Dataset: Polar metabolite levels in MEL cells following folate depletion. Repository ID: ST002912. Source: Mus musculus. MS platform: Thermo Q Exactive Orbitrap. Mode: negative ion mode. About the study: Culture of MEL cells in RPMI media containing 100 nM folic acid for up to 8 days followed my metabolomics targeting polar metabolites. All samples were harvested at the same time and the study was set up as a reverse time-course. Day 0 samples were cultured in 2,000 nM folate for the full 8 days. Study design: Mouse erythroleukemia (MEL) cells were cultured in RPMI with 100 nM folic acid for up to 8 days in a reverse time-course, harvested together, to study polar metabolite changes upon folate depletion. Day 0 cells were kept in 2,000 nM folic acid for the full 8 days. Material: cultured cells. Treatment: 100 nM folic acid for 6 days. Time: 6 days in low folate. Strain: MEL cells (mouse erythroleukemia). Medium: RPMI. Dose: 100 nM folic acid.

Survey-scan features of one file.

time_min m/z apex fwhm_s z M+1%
7.71 419.070 4.4e4 16 - -
7.71 166.044 4.1e4 9 - -
7.71 180.076 4.1e4 11 - -
7.71 376.066 3.9e4 16 - -
7.71 389.987 3.7e4 18 - -
7.71 125.036 3.5e4 23 - -
7.71 303.037 3.3e4 28 - -
7.71 137.105 3.2e4 21 - -
7.75 305.033 1.0e5 14 - -
7.75 129.025 1.0e5 42 - -
7.75 304.037 4.1e4 9 - -
7.75 174.041 4.0e4 16 - -
7.75 163.041 3.9e4 16 - -
7.75 138.988 3.8e4 21 - -
7.75 199.098 3.1e4 9 - -
7.75 393.052 3.1e4 9 - -
7.75 158.083 2.6e4 18 - -
7.79 297.047 1.2e5 14 - -
7.79 144.067 4.2e4 16 - -
7.79 175.014 4.1e4 18 - -
7.79 185.119 2.9e4 18 - -
7.82 149.046 2.8e5 16 - -
7.82 191.012 8.6e4 25 - -
7.82 125.900 8.2e4 9 - -
7.82 166.023 6.6e4 60 - -
7.82 106.023 4.9e4 16 - -
7.82 250.948 4.1e4 18 - -
7.82 211.098 4.0e4 44 - -
7.82 176.029 3.8e4 25 - -
7.82 155.072 3.6e4 30 - -
7.82 163.062 3.6e4 12 - -
7.82 249.150 3.1e4 21 - -
7.82 239.202 2.4e4 9 - -
7.82 80.012 2.4e4 9 - -
7.86 116.929 8.0e4 62 - -
7.86 174.017 7.7e4 51 - -
7.86 215.013 6.9e4 23 - -
7.86 412.111 6.7e4 41 - -
7.86 112.041 4.6e4 64 - -
7.86 259.130 4.6e4 18 - -
